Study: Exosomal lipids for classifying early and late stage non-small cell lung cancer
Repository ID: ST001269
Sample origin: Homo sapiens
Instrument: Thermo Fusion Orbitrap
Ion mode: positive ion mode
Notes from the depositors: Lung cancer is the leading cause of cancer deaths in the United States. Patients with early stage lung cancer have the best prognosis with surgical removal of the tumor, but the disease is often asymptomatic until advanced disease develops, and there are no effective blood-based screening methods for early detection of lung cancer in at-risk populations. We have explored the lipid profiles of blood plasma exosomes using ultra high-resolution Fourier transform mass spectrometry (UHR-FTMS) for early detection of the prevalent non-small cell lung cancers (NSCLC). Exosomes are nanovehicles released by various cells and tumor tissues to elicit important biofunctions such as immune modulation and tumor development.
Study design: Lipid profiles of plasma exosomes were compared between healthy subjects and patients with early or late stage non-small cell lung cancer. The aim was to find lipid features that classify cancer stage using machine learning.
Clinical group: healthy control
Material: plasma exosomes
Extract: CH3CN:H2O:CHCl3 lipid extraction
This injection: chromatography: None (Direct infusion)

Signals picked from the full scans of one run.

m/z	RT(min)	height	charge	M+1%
1214.282	1.06	5.1e4	-	-
687.548	1.06	4.4e4	-	-
533.341	1.06	4.0e4	-	-
605.585	1.06	2.9e4	-	-
850.786	1.15	3.1e5	-	-
573.160	1.15	4.3e4	-	-
922.734	1.24	4.9e4	-	-
381.297	1.24	4.3e4	-	-
282.191	1.24	3.7e4	-	-
608.877	1.33	7.3e4	-	-
1214.247	1.33	4.8e4	-	-
465.143	1.33	3.6e4	-	-
376.319	1.42	5.7e4	-	-
386.326	1.42	4.2e4	-	-
935.804	1.51	5.7e4	-	-
888.802	1.51	5.0e4	-	-
440.410	1.51	4.7e4	-	-
851.710	1.51	4.1e4	-	-
485.290	1.51	3.8e4	-	-
271.274	1.60	5.7e4	-	-
310.201	1.60	5.5e4	-	-
874.786	1.87	1.4e6	-	-
903.821	1.87	1.1e6	-	-
786.601	1.87	8.2e5	-	-
316.321	1.87	7.4e5	-	-
476.307	1.87	6.1e5	1	21
520.333	1.87	4.5e5	1	24
327.201	1.87	2.4e5	-	-
371.228	1.87	1.7e5	-	-
932.864	1.87	1.7e5	-	-
560.328	1.87	1.6e5	-	-
838.838	1.87	9.2e4	-	-
648.380	1.87	8.8e4	-	-
781.555	1.87	8.4e4	-	-
934.880	1.87	7.7e4	-	-
496.340	1.87	6.4e4	-	-
430.265	1.87	5.7e4	-	-
806.508	1.87	5.6e4	-	-
259.282	1.87	5.6e4	-	-
415.254	1.87	5.6e4	-	-
907.852	1.87	5.6e4	-	-
410.472	1.87	5.5e4	-	-
328.357	1.87	5.5e4	-	-
813.620	1.87	5.5e4	-	-
573.161	1.87	5.5e4	-	-
257.138	1.87	5.3e4	-	-
271.319	1.87	4.8e4	-	-
518.317	1.87	4.7e4	-	-
256.263	1.87	4.7e4	-	-
219.174	1.96	3.3e6	1	16
193.122	1.96	2.3e6	1	12
195.102	1.96	2.2e6	1	12
244.263	1.96	1.4e6	1	13
221.154	1.96	1.3e6	1	14
432.280	1.96	7.3e5	1	18
388.254	1.96	7.0e5	1	17
249.185	1.96	4.8e5	1	15
272.295	1.96	4.5e5	1	20
255.159	1.96	4.2e5	1	14
529.462	1.96	3.5e5	1	33
279.232	1.96	3.1e5	-	-
179.107	1.96	3.1e5	-	-
283.190	1.96	3.1e5	-	-
736.543	1.96	2.6e5	1	51
333.204	1.96	2.6e5	1	24
277.216	1.96	2.5e5	-	-
692.480	1.96	2.4e5	1	52
564.359	1.96	2.4e5	1	30
217.159	1.96	2.4e5	-	-
223.133	1.96	2.0e5	-	-
239.128	1.96	2.0e5	-	-
207.174	1.96	1.9e5	-	-
331.224	1.96	1.9e5	-	-
304.285	1.96	1.8e5	-	-
225.112	1.96	1.8e5	-	-
161.096	1.96	1.7e5	-	-
694.496	1.96	1.6e5	1	45
241.143	1.96	1.5e5	-	-
251.164	1.96	1.4e5	-	-
516.302	1.96	1.4e5	-	-
303.193	1.96	1.3e5	-	-
275.162	1.96	1.3e5	-	-
548.504	1.96	1.3e5	-	-
604.354	1.96	1.3e5	-	-
200.126	1.96	1.3e5	-	-
299.185	1.96	1.3e5	-	-
472.275	1.96	1.3e5	-	-
271.154	1.96	1.2e5	-	-
578.514	1.96	1.2e5	-	-
191.107	1.96	1.2e5	-	-
205.159	1.96	1.2e5	-	-
237.148	1.96	1.1e5	-	-
281.211	1.96	1.1e5	-	-
267.195	1.96	1.1e5	-	-
236.177	1.96	1.0e5	-	-
269.138	1.96	9.9e4	-	-
267.159	1.96	9.8e4	-	-
285.170	1.96	9.3e4	-	-
313.201	1.96	9.3e4	-	-
583.470	1.96	8.9e4	-	-
